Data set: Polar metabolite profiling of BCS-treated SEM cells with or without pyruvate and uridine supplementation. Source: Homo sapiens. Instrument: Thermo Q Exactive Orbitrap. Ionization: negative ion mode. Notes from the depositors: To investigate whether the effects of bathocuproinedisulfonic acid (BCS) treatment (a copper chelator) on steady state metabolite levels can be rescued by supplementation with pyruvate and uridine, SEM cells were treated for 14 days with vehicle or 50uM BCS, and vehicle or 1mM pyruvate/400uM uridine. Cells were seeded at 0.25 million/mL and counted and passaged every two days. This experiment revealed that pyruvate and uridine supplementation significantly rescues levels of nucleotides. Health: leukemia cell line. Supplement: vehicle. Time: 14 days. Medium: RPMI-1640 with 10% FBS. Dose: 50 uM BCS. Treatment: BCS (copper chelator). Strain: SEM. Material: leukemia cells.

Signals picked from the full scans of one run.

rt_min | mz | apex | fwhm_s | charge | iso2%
0.34 | 166.054 | 4.7e5 | 18 | - | -
0.36 | 75.009 | 1.2e6 | 103 | - | -
0.50 | 166.054 | 4.7e5 | 16 | - | -
0.86 | 166.054 | 4.7e5 | 17 | - | -
0.90 | 93.019 | 8.5e4 | 17 | - | -
0.90 | 167.038 | 7.1e4 | 92 | - | -
0.90 | 195.906 | 6.7e4 | 78 | - | -
1.00 | 272.883 | 1.5e5 | 51 | - | -
1.02 | 194.906 | 4.0e5 | 79 | - | -
1.07 | 93.019 | 8.7e4 | 11 | - | -
1.10 | 116.928 | 2.6e5 | 83 | - | -
1.15 | 93.019 | 8.7e4 | 6 | - | -
1.54 | 115.040 | 2.5e5 | 23 | - | -
1.70 | 865.509 | 3.8e5 | 8 | 1 | -
1.70 | 867.523 | 2.3e5 | 8 | 1 | -
1.70 | 819.523 | 1.9e5 | 8 | 1 | -
1.70 | 869.538 | 1.5e5 | 6 | - | -
1.70 | 821.537 | 1.3e5 | 6 | - | -
1.70 | 843.525 | 6.9e4 | 6 | - | -
1.72 | 647.250 | 1.0e5 | 5 | 1 | -
1.72 | 619.219 | 9.8e4 | 6 | 1 | -
1.72 | 581.372 | 8.6e4 | 5 | 2 | -
1.72 | 675.283 | 6.4e4 | 5 | 1 | -
1.72 | 747.521 | 8.6e5 | 7 | - | -
1.72 | 775.556 | 4.1e5 | 7 | 1 | -
1.72 | 465.305 | 2.4e5 | 6 | 1 | -
1.72 | 534.302 | 2.4e5 | 7 | 1 | -
1.72 | 773.539 | 1.8e5 | 6 | - | -
1.72 | 745.505 | 1.6e5 | 6 | - | -
1.72 | 769.508 | 1.1e5 | 6 | - | -
1.72 | 797.539 | 9.3e4 | 8 | - | -
1.72 | 314.133 | 8.3e4 | 7 | 2 | -
1.72 | 645.233 | 6.7e4 | 4 | 1 | -
1.74 | 484.305 | 1.0e6 | 6 | 1 | 6
1.74 | 367.358 | 5.8e4 | 4 | - | -
1.74 | 591.186 | 5.7e4 | 4 | - | -
1.75 | 836.551 | 1.0e6 | 7 | 1 | -
1.75 | 834.533 | 9.7e5 | 7 | 1 | -
1.75 | 810.534 | 9.0e5 | 9 | 1 | -
1.75 | 838.567 | 7.9e5 | 7 | 1 | 26
1.75 | 812.549 | 4.9e5 | 6 | - | -
1.75 | 98.398 | 4.6e5 | 7 | - | -
1.75 | 774.536 | 3.0e5 | 6 | - | -
1.75 | 98.509 | 2.1e5 | 6 | - | -
1.75 | 473.282 | 2.0e5 | 4 | - | -
1.75 | 456.275 | 1.5e5 | 6 | 1 | -
1.75 | 353.216 | 1.3e5 | 6 | - | -
1.75 | 912.576 | 1.2e5 | 6 | - | -
1.75 | 914.591 | 1.1e5 | 6 | - | -
1.75 | 594.381 | 8.8e4 | 6 | 2 | -
1.75 | 337.312 | 8.0e4 | 3 | - | -
1.75 | 500.300 | 7.2e4 | 4 | - | -
1.75 | 406.278 | 7.1e4 | 3 | - | -
1.77 | 626.274 | 5.6e5 | 6 | 1 | -
1.77 | 488.256 | 9.8e4 | 4 | - | -
1.77 | 462.257 | 7.7e4 | 6 | - | -
1.77 | 352.286 | 6.2e4 | 3 | - | -
1.77 | 786.534 | 1.0e6 | 9 | - | -
1.77 | 760.519 | 9.9e5 | 7 | 1 | -
1.77 | 434.309 | 5.3e5 | 7 | 1 | -
1.77 | 282.280 | 5.2e5 | 7 | - | -
1.77 | 863.572 | 4.8e5 | 9 | 1 | -
1.77 | 861.557 | 4.4e5 | 7 | 1 | -
1.77 | 393.769 | 4.3e5 | 6 | 2 | -
1.77 | 265.148 | 4.0e5 | 7 | 1 | -
1.77 | 857.525 | 3.9e5 | 6 | - | -
1.77 | 746.514 | 2.9e5 | 6 | - | -
1.77 | 298.943 | 2.9e5 | 4 | - | -
1.77 | 87.619 | 2.6e5 | 6 | - | -
1.77 | 254.249 | 1.8e5 | 3 | - | -
1.77 | 326.270 | 1.6e5 | 4 | - | -
1.77 | 668.286 | 1.5e5 | 7 | - | -
1.77 | 476.275 | 1.5e5 | 3 | - | -
1.77 | 162.982 | 1.4e5 | 6 | - | -
1.77 | 344.979 | 1.2e5 | 3 | - | -
1.77 | 268.983 | 9.4e4 | 3 | - | -
1.79 | 328.286 | 5.7e5 | 6 | - | -
1.80 | 764.529 | 1.2e6 | 10 | 1 | -
1.80 | 742.542 | 9.2e5 | 15 | 1 | -
1.80 | 748.533 | 9.1e5 | 10 | 1 | -
1.80 | 722.516 | 8.8e5 | 13 | 1 | -
1.80 | 183.011 | 7.0e5 | 9 | - | -
1.80 | 749.194 | 6.0e5 | 7 | - | -
1.80 | 323.169 | 4.0e5 | 8 | - | -
1.80 | 738.511 | 3.3e5 | 9 | - | -
1.82 | 750.550 | 1.3e6 | 12 | 1 | 17
1.82 | 281.249 | 9.6e5 | 7 | 1 | -
1.82 | 735.175 | 9.1e5 | 9 | - | -
1.82 | 721.160 | 6.4e5 | 7 | - | -
1.82 | 309.153 | 6.1e5 | 7 | - | -
1.82 | 94.114 | 5.1e5 | 9 | - | -
1.82 | 241.217 | 4.7e5 | 10 | - | -
1.82 | 269.248 | 4.3e5 | 9 | - | -
1.82 | 229.017 | 3.6e5 | 6 | - | -
1.82 | 314.168 | 3.2e5 | 8 | - | -
1.82 | 289.024 | 3.2e5 | 10 | - | -
1.82 | 714.512 | 2.7e5 | 7 | - | -
1.82 | 341.179 | 2.6e5 | 5 | - | -
1.82 | 537.507 | 1.5e5 | 6 | - | -
1.84 | 325.152 | 1.4e5 | 9 | - | -
1.84 | 224.002 | 1.2e6 | 8 | - | -
1.84 | 870.592 | 1.1e6 | 13 | 1 | -
1.84 | 744.558 | 9.0e5 | 34 | - | -
1.84 | 868.577 | 8.6e5 | 13 | 1 | -
1.84 | 305.019 | 7.3e5 | 10 | - | -
1.84 | 420.033 | 7.1e5 | 8 | - | -
1.84 | 168.966 | 7.0e5 | 9 | - | -
1.84 | 382.999 | 6.3e5 | 9 | - | -
1.84 | 423.225 | 6.3e5 | 11 | - | -
1.84 | 843.565 | 5.9e5 | 10 | 1 | -
1.84 | 108.003 | 4.9e5 | 6 | - | -
1.84 | 337.012 | 4.1e5 | 8 | - | -
1.84 | 295.137 | 4.0e5 | 6 | - | -
1.84 | 225.010 | 3.6e5 | 9 | - | -
1.84 | 122.990 | 3.6e5 | 6 | - | -
1.84 | 288.015 | 2.9e5 | 8 | - | -
1.84 | 269.212 | 2.4e5 | 12 | - | -
1.84 | 279.160 | 2.2e5 | 9 | - | -
1.84 | 229.986 | 2.2e5 | 8 | - | -
1.84 | 325.148 | 1.9e5 | 5 | - | -
1.84 | 154.962 | 1.6e5 | 9 | - | -
1.86 | 259.984 | 8.2e5 | 10 | - | -
1.86 | 422.771 | 5.1e5 | 6 | - | -
1.86 | 290.990 | 4.8e5 | 7 | - | -
1.86 | 379.216 | 1.9e5 | 10 | - | -
1.86 | 327.163 | 1.9e5 | 12 | - | -
1.87 | 792.543 | 1.2e6 | 13 | 1 | -
1.87 | 94.114 | 9.2e5 | 4 | - | -
1.87 | 798.253 | 9.0e5 | 9 | 1 | -
1.87 | 151.981 | 8.1e5 | 10 | - | -
1.87 | 447.135 | 7.4e5 | 9 | - | -
1.87 | 257.990 | 7.1e5 | 7 | - | -
1.87 | 94.753 | 6.8e5 | 9 | - | -
1.87 | 185.969 | 6.7e5 | 10 | - | -
1.87 | 105.751 | 6.5e5 | 9 | - | -
1.87 | 123.999 | 5.3e5 | 9 | - | -
1.87 | 318.998 | 5.3e5 | 8 | - | -
1.87 | 849.612 | 4.7e5 | 31 | - | -
1.87 | 716.527 | 4.1e5 | 12 | - | -
1.87 | 363.978 | 4.1e5 | 8 | - | -
1.87 | 506.978 | 3.9e5 | 5 | - | -
1.87 | 179.017 | 3.9e5 | 10 | - | -
1.87 | 815.032 | 3.7e5 | 9 | - | -
1.87 | 878.978 | 3.4e5 | 7 | - | -
1.87 | 150.014 | 3.0e5 | 10 | - | -
1.87 | 341.061 | 2.5e5 | 7 | - | -
1.87 | 485.992 | 2.3e5 | 9 | - | -
1.87 | 94.225 | 2.0e5 | 6 | - | -
1.87 | 182.028 | 1.9e5 | 6 | - | -
1.87 | 251.096 | 1.8e5 | 8 | - | -
1.89 | 391.024 | 1.0e6 | 9 | 1 | -
1.89 | 289.980 | 2.6e5 | 9 | - | -
1.89 | 818.560 | 8.4e5 | 15 | - | -
1.89 | 212.002 | 8.3e5 | 10 | - | -
1.89 | 842.562 | 8.0e5 | 15 | - | -
1.89 | 213.186 | 4.7e5 | 7 | - | -
1.89 | 239.129 | 4.3e5 | 4 | - | -
1.89 | 251.483 | 3.7e5 | 9 | - | -
1.89 | 316.011 | 2.8e5 | 4 | - | -
1.89 | 309.984 | 2.7e5 | 9 | - | -
1.89 | 92.022 | 2.1e5 | 69 | - | -
1.89 | 257.176 | 1.9e5 | 6 | - | -
1.89 | 325.166 | 1.6e5 | 5 | - | -
1.91 | 379.087 | 2.6e5 | 8 | - | -
1.92 | 199.170 | 1.3e6 | 13 | - | -
1.92 | 393.022 | 7.6e5 | 9 | 1 | -
1.92 | 378.804 | 2.7e5 | 7 | - | -
1.92 | 422.759 | 2.4e5 | 3 | - | -
1.92 | 248.080 | 2.2e5 | 10 | - | -
1.92 | 277.990 | 1.8e5 | 3 | - | -
1.92 | 241.145 | 1.6e5 | 17 | - | -
1.92 | 235.170 | 1.5e5 | 14 | - | -
1.94 | 271.228 | 2.1e5 | 8 | - | -
1.94 | 505.970 | 2.0e5 | 8 | - | -
1.94 | 456.973 | 1.0e6 | 10 | 1 | 39
1.94 | 848.608 | 8.7e5 | 31 | - | -
1.94 | 350.985 | 7.0e5 | 10 | - | -
1.94 | 239.060 | 6.7e5 | 13 | - | -
1.94 | 269.139 | 5.6e5 | 7 | - | -
1.94 | 639.901 | 4.2e5 | 9 | - | -
1.94 | 193.008 | 4.1e5 | 10 | - | -
1.94 | 205.160 | 3.8e5 | 12 | - | -
1.94 | 819.562 | 3.6e5 | 16 | - | -
1.94 | 249.150 | 3.1e5 | 15 | - | -
1.94 | 503.973 | 3.1e5 | 9 | - | -
1.94 | 528.272 | 2.8e5 | 7 | - | -
1.94 | 338.106 | 2.5e5 | 3 | - | -
1.94 | 354.102 | 2.0e5 | 8 | - | -
1.94 | 153.993 | 2.0e5 | 6 | - | -
1.94 | 761.551 | 1.8e5 | 7 | - | -
1.94 | 236.484 | 1.4e5 | 5 | - | -
1.94 | 334.972 | 1.4e5 | 7 | - | -
1.94 | 682.016 | 1.1e5 | 3 | - | -
1.94 | 806.595 | 1.0e5 | 12 | - | -
1.94 | 422.012 | 9.5e4 | 6 | - | -
1.96 | 349.978 | 7.2e5 | 10 | - | -
1.96 | 356.118 | 1.2e5 | 6 | - | -
1.97 | 185.155 | 5.9e5 | 10 | - | -
1.97 | 745.561 | 3.9e5 | 35 | - | -
1.97 | 216.124 | 2.8e5 | 7 | - | -
1.97 | 210.041 | 2.6e5 | 16 | - | -
1.97 | 616.474 | 2.4e5 | 14 | 1 | -
1.97 | 211.134 | 2.2e5 | 12 | - | -
1.97 | 699.500 | 1.3e5 | 4 | - | -
1.97 | 96.970 | 1.1e5 | 18 | - | -
1.97 | 295.155 | 1.1e5 | 4 | - | -
1.97 | 307.155 | 1.1e5 | 7 | - | -
1.97 | 438.991 | 6.8e4 | 4 | - | -
1.99 | 258.008 | 7.6e5 | 6 | - | -
1.99 | 121.029 | 7.3e5 | 100 | - | -
1.99 | 860.617 | 4.3e5 | 10 | - | -
1.99 | 253.145 | 2.6e5 | 9 | - | -
1.99 | 252.481 | 1.4e5 | 9 | - | -
1.99 | 270.171 | 1.3e5 | 6 | - | -
1.99 | 402.022 | 9.8e4 | 6 | - | -
1.99 | 640.904 | 9.4e4 | 7 | - | -
1.99 | 504.977 | 8.4e4 | 6 | - | -
1.99 | 340.203 | 8.1e4 | 12 | - | -
1.99 | 103.040 | 7.5e4 | 7 | - | -
1.99 | 281.139 | 6.4e4 | 5 | - | -
1.99 | 327.218 | 6.0e4 | 4 | - | -
1.99 | 393.769 | 6.0e4 | 3 | - | -
1.99 | 234.158 | 5.8e4 | 4 | - | -
1.99 | 255.124 | 5.8e4 | 9 | - | -
2.01 | 499.100 | 2.2e5 | 9 | - | -
2.01 | 243.197 | 1.4e5 | 7 | - | -
2.01 | 515.991 | 9.6e4 | 7 | - | -
2.01 | 235.134 | 6.1e4 | 6 | - | -
2.01 | 257.981 | 1.0e6 | 3 | - | -
2.01 | 332.985 | 3.2e5 | 9 | 1 | 29
2.01 | 138.002 | 3.0e5 | 9 | - | -
2.01 | 575.996 | 2.7e5 | 8 | - | -
2.01 | 213.150 | 2.7e5 | 10 | - | -
2.01 | 500.278 | 1.2e5 | 6 | - | -
2.01 | 485.085 | 1.2e5 | 8 | 1 | -
2.01 | 477.080 | 1.1e5 | 6 | - | -
2.01 | 749.539 | 1.1e5 | 9 | - | -
2.01 | 285.207 | 1.0e5 | 8 | - | -
2.01 | 251.165 | 9.4e4 | 12 | - | -
2.01 | 283.155 | 8.3e4 | 7 | - | -
2.01 | 481.246 | 7.5e4 | 3 | - | -
2.01 | 700.532 | 6.9e4 | 28 | - | -
2.01 | 288.994 | 6.8e4 | 6 | - | -
2.01 | 124.023 | 6.2e4 | 6 | - | -
2.01 | 227.093 | 6.0e4 | 5 | - | -
2.03 | 302.061 | 8.7e5 | 15 | 1 | 6
2.03 | 262.064 | 2.8e5 | 9 | - | -
2.03 | 239.140 | 7.3e4 | 22 | - | -
2.03 | 478.294 | 6.2e4 | 7 | - | -
2.04 | 226.181 | 3.5e5 | 10 | - | -
2.04 | 376.973 | 2.7e5 | 9 | 1 | -
2.04 | 480.310 | 1.3e5 | 10 | 1 | -
2.04 | 123.015 | 1.1e5 | 7 | - | -
2.04 | 291.160 | 9.6e4 | 10 | - | -
2.04 | 264.061 | 9.4e4 | 7 | - | -
2.04 | 746.564 | 8.3e4 | 18 | - | -
2.04 | 227.038 | 8.2e4 | 6 | - | -
2.04 | 140.018 | 6.8e4 | 6 | - | -
2.04 | 769.561 | 6.7e4 | 15 | - | -
2.04 | 229.181 | 6.5e4 | 7 | - | -
2.04 | 273.134 | 6.4e4 | 6 | - | -
2.04 | 133.087 | 6.2e4 | 16 | - | -
2.04 | 300.182 | 6.1e4 | 4 | - | -
2.06 | 354.962 | 6.5e5 | 9 | 1 | 36
2.06 | 584.358 | 3.9e5 | 10 | 1 | 9
2.06 | 482.254 | 3.4e5 | 16 | - | -
2.06 | 437.267 | 9.1e4 | 9 | - | -
2.06 | 212.012 | 1.1e6 | 7 | 1 | 33
2.06 | 270.207 | 6.6e5 | 7 | 1 | -
2.06 | 498.289 | 5.3e5 | 9 | 1 | -
2.06 | 149.010 | 4.1e5 | 9 | - | -
2.06 | 177.092 | 2.8e5 | 10 | - | -
2.06 | 591.944 | 2.6e5 | 9 | 1 | 15
2.06 | 199.134 | 1.8e5 | 13 | - | -
2.06 | 153.092 | 1.5e5 | 15 | - | -
2.06 | 303.948 | 1.3e5 | 6 | - | -
2.06 | 155.108 | 1.3e5 | 22 | - | -
2.06 | 752.560 | 9.3e4 | 19 | - | -
2.06 | 717.531 | 8.8e4 | 18 | - | -
2.06 | 256.155 | 7.8e4 | 6 | - | -
2.06 | 93.001 | 7.6e4 | 15 | - | -
2.08 | 301.011 | 1.1e5 | 8 | 1 | -
2.08 | 242.052 | 1.1e5 | 7 | - | -
2.08 | 667.192 | 6.5e4 | 4 | - | -
2.08 | 247.054 | 6.1e4 | 9 | - | -
2.09 | 201.113 | 4.4e5 | 9 | - | -
2.09 | 166.041 | 4.2e5 | 9 | - | -
2.09 | 221.082 | 2.3e5 | 9 | - | -
2.09 | 279.045 | 1.9e5 | 7 | - | -
2.09 | 582.342 | 1.2e5 | 9 | 1 | -
2.09 | 240.161 | 1.1e5 | 9 | - | -
2.09 | 249.171 | 1.1e5 | 14 | - | -
2.09 | 125.097 | 9.4e4 | 12 | - | -
2.09 | 287.223 | 8.4e4 | 9 | - | -
2.09 | 316.040 | 8.2e4 | 8 | - | -
2.09 | 117.035 | 7.2e4 | 6 | - | -
2.09 | 149.097 | 7.0e4 | 10 | - | -
2.09 | 409.237 | 6.6e4 | 11 | - | -
2.09 | 323.035 | 6.0e4 | 6 | - | -
2.11 | 556.327 | 2.3e5 | 10 | 1 | 5
2.11 | 482.756 | 1.8e5 | 18 | 2 | -
2.11 | 318.968 | 1.7e5 | 9 | 1 | 12
2.11 | 362.958 | 1.2e5 | 9 | 1 | -
2.11 | 163.113 | 9.7e4 | 72 | - | -
2.11 | 211.098 | 9.6e4 | 21 | - | -
2.11 | 282.021 | 9.3e4 | 5 | - | -
2.11 | 227.129 | 8.9e4 | 20 | - | -
2.13 | 344.027 | 4.3e5 | 6 | 1 | 11
2.13 | 256.192 | 2.4e5 | 7 | 1 | -
2.13 | 471.069 | 1.4e5 | 10 | 1 | -
2.14 | 378.023 | 3.3e5 | 7 | - | -
2.14 | 214.018 | 2.9e5 | 7 | - | -
2.14 | 170.986 | 1.4e5 | 9 | - | -
2.14 | 168.984 | 1.1e5 | 7 | - | -
2.14 | 272.050 | 9.7e4 | 9 | - | -
2.14 | 169.123 | 9.3e4 | 22 | - | -
2.14 | 172.958 | 7.6e4 | 9 | - | -
2.14 | 254.023 | 7.5e4 | 6 | - | -
2.14 | 389.127 | 6.7e4 | 6 | - | -
2.14 | 263.023 | 6.6e4 | 7 | - | -
2.14 | 446.898 | 6.5e4 | 9 | - | -
2.14 | 213.077 | 6.3e4 | 10 | - | -
2.16 | 307.112 | 1.3e5 | 7 | 1 | -
2.16 | 465.018 | 1.1e5 | 7 | - | -
2.16 | 284.050 | 7.0e4 | 6 | - | -
2.16 | 334.033 | 6.6e4 | 6 | - | -
2.16 | 272.062 | 3.5e5 | 7 | 1 | -
2.16 | 141.092 | 1.9e5 | 12 | - | -
2.16 | 214.181 | 1.7e5 | 7 | - | -
2.16 | 225.150 | 1.7e5 | 7 | - | -
2.16 | 151.010 | 1.1e5 | 7 | - | -
2.16 | 154.006 | 9.6e4 | 7 | - | -
2.16 | 254.052 | 9.3e4 | 7 | - | -
2.16 | 182.010 | 8.2e4 | 16 | - | -
2.16 | 463.064 | 7.9e4 | 11 | - | -
2.16 | 185.987 | 6.2e4 | 6 | - | -
2.16 | 115.004 | 5.7e4 | 9 | - | -
2.18 | 224.039 | 2.6e5 | 7 | - | -
2.18 | 268.029 | 1.2e5 | 6 | - | -
2.19 | 393.981 | 7.4e5 | 7 | 1 | 8
2.19 | 197.996 | 5.6e5 | 9 | 1 | 29
2.19 | 182.038 | 5.1e5 | 9 | 1 | 31
2.19 | 185.118 | 2.6e5 | 21 | - | -
2.19 | 136.040 | 2.1e5 | 12 | - | -
2.19 | 213.023 | 1.0e5 | 6 | - | -
2.19 | 349.992 | 9.3e4 | 7 | - | -
2.19 | 438.991 | 9.2e4 | 13 | - | -
2.19 | 197.118 | 6.2e4 | 12 | - | -
2.19 | 201.150 | 6.2e4 | 10 | - | -
2.19 | 225.008 | 5.8e4 | 7 | - | -
2.21 | 285.219 | 2.0e5 | 7 | 1 | -
2.21 | 321.001 | 1.4e5 | 6 | - | -
2.21 | 233.039 | 7.3e4 | 7 | - | -
2.21 | 448.307 | 4.9e5 | 7 | 1 | -
2.21 | 413.064 | 4.1e5 | 6 | 1 | 12
2.21 | 187.098 | 1.9e5 | 25 | - | -
2.21 | 184.017 | 1.7e5 | 7 | - | -
2.21 | 268.073 | 1.5e5 | 7 | - | -
2.21 | 241.192 | 1.1e5 | 6 | - | -
2.21 | 243.174 | 9.8e4 | 6 | - | -
2.21 | 289.932 | 9.7e4 | 7 | - | -
2.21 | 517.988 | 9.6e4 | 10 | 1 | 39
2.21 | 103.040 | 9.2e4 | 10 | - | -
2.21 | 169.098 | 8.7e4 | 48 | - | -
2.21 | 145.123 | 8.2e4 | 16 | - | -
2.21 | 261.946 | 7.0e4 | 6 | - | -
2.21 | 186.014 | 6.5e4 | 6 | - | -
2.21 | 112.988 | 6.3e4 | 15 | - | -
2.21 | 244.028 | 6.1e4 | 4 | - | -
2.24 | 312.055 | 6.3e5 | 7 | 1 | 5
2.24 | 295.898 | 4.3e5 | 8 | 1 | 31
2.24 | 366.063 | 2.9e5 | 6 | 1 | 11
2.24 | 322.073 | 2.1e5 | 7 | 1 | -
2.24 | 159.103 | 1.3e5 | 19 | - | -
2.24 | 213.113 | 7.7e4 | 15 | - | -
2.24 | 113.024 | 6.1e4 | 9 | - | -
2.24 | 874.680 | 5.7e4 | 10 | 1 | -
2.26 | 265.029 | 3.2e5 | 7 | 1 | -
2.26 | 536.044 | 1.2e5 | 6 | 1 | -
2.26 | 681.047 | 1.1e5 | 7 | 1 | -
2.26 | 570.042 | 5.9e4 | 6 | - | -
2.26 | 268.064 | 2.0e5 | 7 | 1 | -
2.26 | 170.028 | 9.9e4 | 10 | - | -
2.29 | 171.103 | 8.2e5 | 16 | 1 | -
2.29 | 178.985 | 2.8e5 | 7 | - | -
2.29 | 468.953 | 2.2e5 | 5 | 1 | -
2.29 | 145.087 | 2.1e5 | 10 | - | -
2.29 | 185.028 | 1.6e5 | 7 | - | -
2.29 | 150.020 | 1.6e5 | 7 | - | -
2.29 | 178.982 | 1.3e5 | 10 | - | -
2.29 | 93.019 | 1.2e5 | 30 | - | -
2.29 | 514.284 | 9.9e4 | 6 | 1 | -
2.29 | 111.045 | 9.6e4 | 12 | - | -
2.29 | 285.995 | 8.7e4 | 7 | - | -
2.29 | 197.082 | 7.4e4 | 19 | - | -
2.29 | 262.974 | 7.0e4 | 3 | - | -
2.29 | 241.108 | 6.7e4 | 6 | - | -
2.29 | 535.024 | 6.3e4 | 6 | - | -
2.29 | 513.994 | 5.8e4 | 7 | - | -
2.31 | 449.048 | 1.9e5 | 5 | 1 | 21
